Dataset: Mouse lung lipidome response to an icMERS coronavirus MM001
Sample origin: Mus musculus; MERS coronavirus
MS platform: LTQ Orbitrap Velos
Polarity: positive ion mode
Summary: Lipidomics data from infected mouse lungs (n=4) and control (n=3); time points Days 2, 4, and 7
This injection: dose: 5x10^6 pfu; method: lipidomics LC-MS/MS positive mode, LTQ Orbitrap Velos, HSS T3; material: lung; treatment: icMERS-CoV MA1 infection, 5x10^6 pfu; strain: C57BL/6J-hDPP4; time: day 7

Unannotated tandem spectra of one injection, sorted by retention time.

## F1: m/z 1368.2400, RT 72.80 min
peakList <- data.frame(mz = c(613.6730, 626.8032, 638.8961, 700.6130, 717.7578, 731.1285, 735.6017, 737.7857, 739.7942, 741.7510, 755.7251, 756.9924, 757.7561, 758.7180, 763.0184, 764.8529, 765.8903, 784.2528, 784.9894, 785.7969, 790.9014, 791.8600, 792.9044, 812.4915, 818.7844, 980.1067, 1008.3496, 1116.1514, 1236.3953, 1292.6378, 1307.8300, 1308.5931, 1322.5660, 1349.4094, 1350.4520, 1351.2374),
  height = c(14, 19, 20, 15, 21, 14, 28, 17, 18, 49, 28, 20, 13, 15, 19, 21, 72, 17, 98, 84, 17, 40, 40, 13, 18, 24, 27, 13, 19, 15, 24, 34, 13, 24, 100, 18))

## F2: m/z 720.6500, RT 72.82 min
peakList <- data.frame(mz = c(97.1015, 106.8921, 123.1169, 184.0732, 209.7867, 279.1739, 303.3703, 305.8870, 351.2360, 356.3909, 447.0337, 471.2487, 636.0005, 707.8892),
  height = c(4, 3, 3, 100, 2, 2, 3, 3, 3, 5, 3, 3, 3, 3))

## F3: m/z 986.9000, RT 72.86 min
peakList <- data.frame(mz = c(575.6882, 576.6113, 577.6294, 601.6732, 602.6442, 603.6418, 604.7705, 605.6858, 606.7745, 607.6727, 630.7378, 631.7347, 658.7416, 659.8385, 660.7765, 661.7556, 662.8564, 683.7296, 684.7655, 685.7692, 686.7584, 687.7599, 688.7488, 689.7584, 712.7769, 713.7867, 714.7800, 715.7725, 950.9818, 952.0432, 969.0190, 969.9982, 970.6349),
  height = c(2, 3, 3, 15, 29, 22, 12, 7, 4, 2, 3, 3, 3, 3, 2, 3, 3, 4, 13, 24, 47, 43, 25, 18, 7, 6, 2, 2, 6, 10, 67, 100, 4))

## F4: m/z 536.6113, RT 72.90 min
peakList <- data.frame(mz = c(503.2199, 518.6997, 519.3686),
  height = c(35, 56, 100))

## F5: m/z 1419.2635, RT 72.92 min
peakList <- data.frame(mz = c(627.8059, 762.9691, 763.9338, 764.9280, 765.9324, 767.1420, 767.8936, 769.0782, 772.0340, 784.8081, 785.7148, 790.9275, 791.9985, 792.9862, 793.9122, 794.9263, 808.8326, 810.9836, 812.9227, 817.0236, 818.7327, 819.6344, 836.3324, 837.0596, 1059.1749, 1153.9885, 1260.7355, 1320.4077, 1329.5864, 1342.1608, 1359.5631, 1361.3754, 1373.7394, 1383.8083, 1400.6145, 1401.5875),
  height = c(10, 10, 15, 26, 31, 24, 11, 12, 7, 100, 7, 29, 34, 79, 16, 8, 30, 20, 13, 11, 14, 14, 12, 8, 9, 8, 7, 7, 7, 8, 15, 7, 9, 12, 14, 66))

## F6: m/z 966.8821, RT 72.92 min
peakList <- data.frame(mz = c(95.0858, 98.1215, 106.9094, 109.1015, 111.1180, 122.9178, 123.1165, 206.8469, 208.2620, 260.2677, 362.6606, 396.7964, 718.5511, 792.8634, 834.9467, 898.6059),
  height = c(71, 49, 38, 100, 65, 40, 99, 39, 48, 47, 51, 44, 47, 98, 56, 42))

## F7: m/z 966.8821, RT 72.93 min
peakList <- data.frame(mz = c(563.7077, 589.6846, 591.7083, 617.7332, 619.7305, 620.7853, 621.7605, 639.7719, 641.7295, 667.7391, 669.7460, 681.7434, 683.7980, 707.8130, 948.1392, 949.4490, 950.0718, 950.8828),
  height = c(2, 10, 2, 16, 3, 5, 4, 6, 2, 8, 3, 5, 2, 2, 3, 20, 100, 4))

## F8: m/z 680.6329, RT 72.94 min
peakList <- data.frame(mz = c(94.8881, 119.1090, 262.9784, 357.3974, 384.7477, 430.4298, 470.6963, 485.3619, 607.0834),
  height = c(68, 75, 75, 100, 72, 80, 86, 70, 93))

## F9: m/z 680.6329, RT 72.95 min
peakList <- data.frame(mz = c(383.4578, 662.6087, 663.7488),
  height = c(100, 6, 7))

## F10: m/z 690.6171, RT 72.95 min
peakList <- data.frame(mz = c(95.0854, 106.9316, 108.9625, 145.1007, 159.1022, 184.0702, 228.9365, 281.8577, 354.3795, 462.6526, 618.0143),
  height = c(100, 71, 51, 71, 53, 59, 55, 56, 64, 59, 57))

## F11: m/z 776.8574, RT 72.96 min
peakList <- data.frame(mz = c(184.1380, 385.4587, 390.3703, 392.3214, 758.0336, 758.8511, 759.9333),
  height = c(2, 3, 3, 6, 2, 16, 100))

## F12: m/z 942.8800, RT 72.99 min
peakList <- data.frame(mz = c(565.7529, 590.7535, 591.7141, 592.7111, 593.7841, 601.6697, 602.7047, 603.7379, 621.6389, 640.8590, 641.7341, 642.7115, 643.7998, 645.8859, 655.6614, 657.6975, 658.8754, 669.8557, 685.7050, 686.7776, 882.4312, 883.1549, 884.1516, 885.1030, 898.1440, 899.1796, 907.2063, 924.2603, 925.3132, 926.0566),
  height = c(3, 2, 7, 16, 14, 3, 3, 6, 3, 2, 9, 6, 10, 3, 3, 4, 3, 2, 3, 4, 3, 3, 3, 3, 2, 2, 5, 20, 56, 100))

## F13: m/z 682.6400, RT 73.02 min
peakList <- data.frame(mz = c(127.8728, 145.0138, 187.2119, 280.7746, 308.8565, 383.3180, 438.2861, 452.2706, 480.8326, 543.9786, 577.3817),
  height = c(57, 63, 53, 55, 49, 100, 71, 61, 59, 62, 61))

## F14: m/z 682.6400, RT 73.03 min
peakList <- data.frame(mz = c(191.1823, 356.1464, 381.4071, 383.4391, 409.3896, 411.4397, 439.7315, 451.4078, 493.5681, 494.6621, 521.5982, 522.6888, 549.7424, 551.7986, 552.5393, 556.6103, 559.5574, 577.6924, 591.0088, 591.9110, 593.0441, 595.5313, 608.9340, 622.6655, 624.0101, 624.7092, 625.5634, 626.5928, 646.4830, 647.6132, 664.2400, 664.8543, 665.7634),
  height = c(5, 5, 8, 73, 23, 6, 5, 5, 9, 17, 10, 5, 5, 17, 6, 5, 5, 18, 6, 6, 7, 6, 6, 14, 7, 13, 7, 16, 12, 18, 17, 86, 100))

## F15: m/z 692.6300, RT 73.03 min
peakList <- data.frame(mz = c(95.0861, 109.1009, 184.0732, 338.3787, 352.3940, 356.3887, 674.7526),
  height = c(2, 2, 3, 13, 30, 100, 15))

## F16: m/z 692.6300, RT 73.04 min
peakList <- data.frame(mz = c(369.4233, 370.4535, 577.7484, 634.6562, 656.6578, 657.7582, 660.7595, 673.8668, 674.9470, 675.8920),
  height = c(80, 10, 7, 7, 4, 7, 9, 8, 73, 100))

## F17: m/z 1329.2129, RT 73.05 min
peakList <- data.frame(mz = c(636.8005, 637.7505, 666.9113, 678.7639, 692.9293, 693.9598, 695.0187, 695.8130, 697.8446, 701.7554, 703.0233, 703.7809, 719.8552, 720.7310, 721.7809, 722.8754, 723.8631, 742.8408, 743.7887, 748.9047, 753.8934, 755.8961, 992.0311, 1033.4271, 1074.0536, 1212.3273, 1216.4453, 1270.4574, 1271.6534, 1284.3878, 1286.4847, 1287.5411, 1294.7339, 1311.9653, 1312.7516, 1313.4050),
  height = c(21, 13, 9, 13, 42, 56, 29, 28, 29, 9, 19, 19, 10, 20, 29, 33, 42, 11, 12, 18, 27, 10, 10, 14, 15, 24, 9, 28, 14, 18, 14, 14, 20, 98, 100, 24))

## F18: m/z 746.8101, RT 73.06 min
peakList <- data.frame(mz = c(95.0854, 97.1012, 109.1012, 111.1169, 123.1173, 167.9934, 184.0732, 199.9657, 340.3570, 368.3863, 605.5493),
  height = c(3, 3, 4, 4, 3, 9, 100, 3, 6, 2, 4))

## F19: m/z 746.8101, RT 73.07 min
peakList <- data.frame(mz = c(168.0837, 184.0591, 298.3718, 362.4076, 409.4915, 437.7186, 463.5384, 475.0788, 547.6417, 605.7183, 606.8138, 614.7967, 645.8621, 647.0138, 648.8470, 649.8309, 670.8025, 671.9939, 672.8112, 677.1772, 686.6731, 687.8142, 688.8336, 697.0222, 698.0339, 700.8353, 702.9878, 703.7540, 704.7252, 710.9468, 711.9429, 718.9954, 728.9336, 729.9243),
  height = c(3, 37, 2, 4, 3, 2, 3, 2, 4, 61, 4, 2, 2, 2, 10, 11, 4, 2, 3, 2, 9, 6, 9, 4, 3, 2, 3, 3, 2, 13, 15, 3, 95, 100))

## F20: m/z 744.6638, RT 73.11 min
peakList <- data.frame(mz = c(184.0356, 337.1995, 369.3937, 413.3486, 447.5387, 460.4654, 474.5081, 476.6808, 488.7197, 590.7493, 598.8979, 603.6498, 604.4948, 612.8636, 632.5591, 646.3394, 650.5022, 668.5907, 684.7562, 685.9116, 686.7889, 700.8411, 708.8721, 709.8904, 713.0931, 714.9539, 725.9286, 726.8464, 727.8264),
  height = c(9, 3, 64, 3, 3, 2, 5, 3, 2, 3, 2, 100, 5, 2, 4, 3, 2, 3, 11, 4, 9, 3, 11, 5, 4, 3, 8, 89, 42))

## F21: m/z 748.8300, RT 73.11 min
peakList <- data.frame(mz = c(95.0856, 97.1017, 109.1016, 111.1169, 119.0852, 123.1170, 184.0733, 185.0753, 188.2008, 244.2639, 254.2841, 266.2835, 268.2997, 272.2946, 282.3179, 296.3320, 300.3264, 328.3577, 338.3768, 356.3879, 364.2625, 385.2739, 590.6543, 715.4876, 730.8120, 748.8327),
  height = c(1, 2, 1, 1, 1, 1, 41, 1, 1, 4, 1, 1, 4, 15, 1, 3, 17, 1, 2, 4, 2, 8, 1, 1, 4, 100))

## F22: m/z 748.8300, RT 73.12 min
peakList <- data.frame(mz = c(184.0767, 272.3344, 364.3700, 381.3608, 385.3974, 388.3795, 426.6624, 607.7935, 650.7620, 651.8043, 688.8555, 690.7667, 713.9177, 730.8534, 731.8926),
  height = c(15, 7, 100, 8, 30, 6, 6, 6, 4, 4, 3, 4, 6, 70, 76))

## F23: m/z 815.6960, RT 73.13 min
peakList <- data.frame(mz = c(184.0497, 185.0414, 755.9983, 757.0231, 757.9656, 765.9546, 774.0417, 780.1063, 784.1328, 796.8752, 797.8544, 798.7788),
  height = c(100, 2, 3, 3, 9, 3, 2, 2, 2, 4, 41, 5))

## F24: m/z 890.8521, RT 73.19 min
peakList <- data.frame(mz = c(537.9160, 561.6449, 563.7663, 565.7919, 577.7836, 589.6370, 590.5775, 591.7703, 593.7436, 603.6824, 604.5029, 605.7311, 610.6254, 612.7852, 617.6604, 618.8215, 619.7419, 621.6061, 631.6681, 719.1454, 724.5691, 798.0730, 830.9866, 832.6758, 835.4459, 838.0875, 856.0662, 859.0601, 873.1709, 874.0154, 874.9808),
  height = c(4, 2, 17, 4, 10, 17, 4, 81, 12, 12, 3, 11, 2, 4, 19, 3, 4, 5, 2, 3, 2, 2, 3, 3, 3, 8, 21, 2, 29, 100, 2))

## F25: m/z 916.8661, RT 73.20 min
peakList <- data.frame(mz = c(95.0852, 108.9240, 123.1168, 126.0625, 139.0959, 158.0040, 169.1224, 169.1334, 184.0728, 245.9094, 330.3721, 384.4068, 398.9363, 617.5571, 628.6768, 642.0123, 644.0771, 742.5776, 898.9764),
  height = c(65, 56, 100, 59, 53, 61, 55, 75, 88, 62, 57, 71, 57, 92, 64, 70, 68, 71, 100))

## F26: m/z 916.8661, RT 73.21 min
peakList <- data.frame(mz = c(561.5225, 563.6063, 565.6493, 589.5944, 591.6907, 593.6578, 594.7247, 595.7698, 601.6803, 603.7189, 608.8559, 615.6938, 617.6642, 619.6906, 631.7029, 643.7381, 645.7885, 657.7542, 659.8959, 790.0936, 857.0931, 857.8783, 859.0266, 871.8765, 881.0138, 881.7883, 898.0928, 899.1840, 900.0454),
  height = c(7, 11, 3, 12, 5, 3, 3, 4, 6, 9, 3, 8, 36, 14, 3, 17, 3, 3, 2, 3, 3, 2, 5, 2, 4, 6, 6, 44, 100))

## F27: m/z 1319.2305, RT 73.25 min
peakList <- data.frame(mz = c(546.7020, 555.5592, 666.6959, 680.8574, 682.8619, 692.8984, 693.6150, 694.7903, 707.2822, 708.7709, 709.9478, 710.8596, 711.8559, 714.8425, 734.7319, 736.7519, 742.7740, 1007.1376, 1051.0569, 1079.0446, 1089.2493, 1090.9222, 1167.3146, 1231.6204, 1247.1208, 1257.6390, 1259.6888, 1260.9586, 1261.5773, 1273.7732, 1283.4497, 1284.4642, 1286.1570, 1300.6782, 1301.6173, 1302.6732),
  height = c(4, 4, 9, 17, 8, 13, 6, 4, 5, 26, 10, 13, 7, 4, 6, 100, 4, 3, 6, 4, 4, 5, 3, 4, 4, 6, 20, 6, 5, 7, 16, 11, 7, 18, 79, 10))

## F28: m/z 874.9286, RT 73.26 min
peakList <- data.frame(mz = c(184.1072, 549.6056, 551.6071, 573.6019, 574.5591, 575.6212, 576.7925, 577.6238, 578.6099, 579.6241, 589.6907, 590.7691, 591.6937, 592.6402, 600.7026, 601.6302, 603.6338, 605.6749, 689.7981, 761.9253, 801.0391, 822.0765, 839.9747, 840.8917, 856.9468, 857.9377),
  height = c(3, 2, 3, 4, 2, 88, 6, 68, 3, 3, 2, 3, 2, 3, 5, 100, 25, 3, 3, 4, 4, 6, 70, 3, 12, 98))

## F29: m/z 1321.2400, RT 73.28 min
peakList <- data.frame(mz = c(265.9059, 461.4976, 544.4574, 610.9301, 664.6542, 665.7389, 680.8599, 682.7327, 686.8193, 694.7798, 709.0341, 710.8207, 722.7313, 738.0204, 738.7784, 745.8353, 812.8925, 1019.9489, 1047.9645, 1054.2529, 1081.3357, 1205.2012, 1215.4991, 1232.3649, 1259.6445, 1261.2875, 1285.5298, 1303.7133),
  height = c(2, 3, 8, 8, 6, 4, 4, 19, 6, 36, 16, 11, 9, 36, 3, 8, 6, 3, 5, 4, 12, 11, 9, 5, 11, 25, 27, 100))

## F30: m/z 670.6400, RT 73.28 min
peakList <- data.frame(mz = c(97.1027, 109.0992, 119.9087, 398.3343, 433.8179, 446.7797, 553.6129, 611.2343),
  height = c(20, 18, 16, 18, 26, 23, 100, 22))

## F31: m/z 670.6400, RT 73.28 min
peakList <- data.frame(mz = c(263.2650, 289.2896, 303.3069, 311.2199, 349.4330, 354.2570, 361.2102, 369.4526, 370.3387, 371.4468, 383.6728, 387.1397, 392.2567, 407.4173, 411.4421, 429.2996, 460.9718, 510.4806, 511.5372, 539.7809, 540.6772, 545.6607, 552.6949, 553.7471, 555.7698, 572.6080, 576.6099, 594.5222, 610.7066, 612.7866, 634.6833, 635.5598, 646.5824, 652.6527, 653.7404, 662.2974),
  height = c(4, 5, 42, 4, 4, 6, 5, 60, 91, 95, 7, 5, 6, 5, 7, 6, 5, 7, 4, 11, 7, 5, 16, 100, 6, 5, 6, 8, 8, 13, 15, 12, 7, 84, 86, 6))

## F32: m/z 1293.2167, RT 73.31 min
peakList <- data.frame(mz = c(558.5170, 638.5863, 640.8992, 652.5834, 654.7303, 656.5842, 661.7504, 666.3006, 680.7781, 681.7125, 682.8480, 693.9022, 708.8912, 709.7843, 710.9935, 813.1709, 828.8671, 995.0681, 1008.1608, 1061.2017, 1078.3152, 1095.3903, 1181.3811, 1232.9596, 1233.5808, 1235.3911, 1247.5828, 1249.1510, 1257.4419, 1258.8906, 1261.3817, 1273.4822, 1274.5527, 1275.5099, 1276.5394, 1283.7108),
  height = c(6, 6, 7, 9, 8, 6, 5, 10, 19, 25, 5, 7, 19, 10, 14, 6, 7, 5, 9, 7, 5, 7, 9, 6, 11, 11, 10, 11, 9, 6, 8, 8, 32, 100, 6, 6))

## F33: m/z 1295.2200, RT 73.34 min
peakList <- data.frame(mz = c(571.7539, 600.6941, 610.7211, 625.6858, 652.6765, 667.6508, 668.5414, 682.7876, 683.8378, 707.8902, 718.7125, 734.8754, 831.0282, 995.4639, 1025.1136, 1042.9532, 1060.6199, 1073.3005, 1078.6104, 1096.7148, 1139.3805, 1153.4673, 1163.6981, 1182.3680, 1216.7952, 1218.7802, 1232.5292, 1235.3389, 1239.3920, 1247.0870, 1251.3440, 1259.5033, 1261.5573, 1265.2231, 1277.3990, 1278.4967),
  height = c(10, 9, 10, 9, 11, 12, 11, 11, 19, 12, 9, 15, 13, 14, 10, 16, 13, 12, 11, 11, 11, 10, 12, 9, 13, 14, 10, 13, 13, 9, 14, 17, 13, 8, 100, 26))

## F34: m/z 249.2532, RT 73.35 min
peakList <- data.frame(mz = c(118.1533, 132.1208, 132.8016),
  height = c(28, 100, 10))

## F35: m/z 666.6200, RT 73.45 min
peakList <- data.frame(mz = c(191.9675, 229.1431, 254.7937, 311.2955, 325.9585, 443.7712, 500.8486, 538.2549, 554.3313, 592.6752, 647.7116),
  height = c(23, 21, 22, 100, 26, 22, 23, 23, 37, 48, 27))

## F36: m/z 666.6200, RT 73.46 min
peakList <- data.frame(mz = c(311.3307, 369.3952, 551.6536, 554.5025, 576.7643, 606.7023, 608.6339, 609.4944, 610.5660, 620.7460, 631.4077, 647.8605, 648.7255, 649.6204, 650.4860),
  height = c(17, 100, 5, 3, 6, 5, 9, 14, 39, 4, 9, 16, 38, 27, 3))

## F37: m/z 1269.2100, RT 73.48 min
peakList <- data.frame(mz = c(658.8777, 661.2772, 662.8593, 664.7231, 679.0322, 680.7615, 682.9253, 685.0032, 688.5472, 689.9362, 694.6550, 737.6666, 768.8273, 893.2006, 898.9644, 905.9791, 970.1061, 988.1151, 1010.2814, 1013.0311, 1027.0907, 1055.2871, 1067.2867, 1101.1626, 1127.5555, 1153.6217, 1171.4613, 1181.5576, 1189.4861, 1216.7678, 1223.5591, 1224.8617, 1233.5903, 1241.3324, 1251.4056, 1252.3187),
  height = c(5, 5, 5, 5, 8, 6, 14, 7, 9, 9, 12, 5, 9, 7, 6, 6, 6, 7, 7, 10, 5, 5, 8, 9, 5, 5, 12, 7, 5, 11, 10, 8, 13, 7, 100, 16))

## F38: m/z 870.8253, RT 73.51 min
peakList <- data.frame(mz = c(184.0770, 243.2625, 261.2006, 523.6707, 549.6173, 551.9108, 560.5397, 571.6142, 573.6587, 575.6318, 577.7142, 597.6427, 599.6895, 600.4926, 601.7946, 614.7197, 615.7357, 630.7891, 659.7972, 685.7759, 702.6863, 773.0243, 786.0914, 796.1980, 797.3992, 810.8228, 811.6711, 812.9744, 825.2671, 835.1729, 836.1786, 839.0560, 852.9991, 853.8809, 854.6565),
  height = c(22, 2, 4, 3, 22, 5, 2, 4, 17, 19, 2, 25, 11, 2, 4, 3, 2, 4, 3, 5, 3, 2, 2, 2, 2, 5, 4, 6, 2, 7, 8, 3, 64, 100, 3))

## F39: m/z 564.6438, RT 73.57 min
peakList <- data.frame(mz = c(564.0857, 564.8552),
  height = c(10, 100))

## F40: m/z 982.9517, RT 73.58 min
peakList <- data.frame(mz = c(341.1897, 599.6860, 603.6348, 605.6242, 606.5869, 627.6199, 633.7262, 635.7382, 642.7762, 653.6645, 655.8758, 659.7367, 661.7925, 681.6862, 683.7296, 685.7961, 688.0253, 698.8351, 701.9517, 709.8423, 716.0104, 785.9397, 842.9391, 870.0472, 922.3793, 923.1650, 924.1226, 925.1790, 926.1685, 927.1100, 937.1984, 947.0032, 951.1990, 964.2566, 965.2839, 966.0508),
  height = c(3, 5, 5, 4, 4, 6, 9, 3, 3, 3, 8, 7, 16, 16, 21, 9, 5, 4, 4, 5, 3, 3, 4, 4, 4, 9, 10, 13, 5, 4, 3, 3, 5, 34, 100, 99))
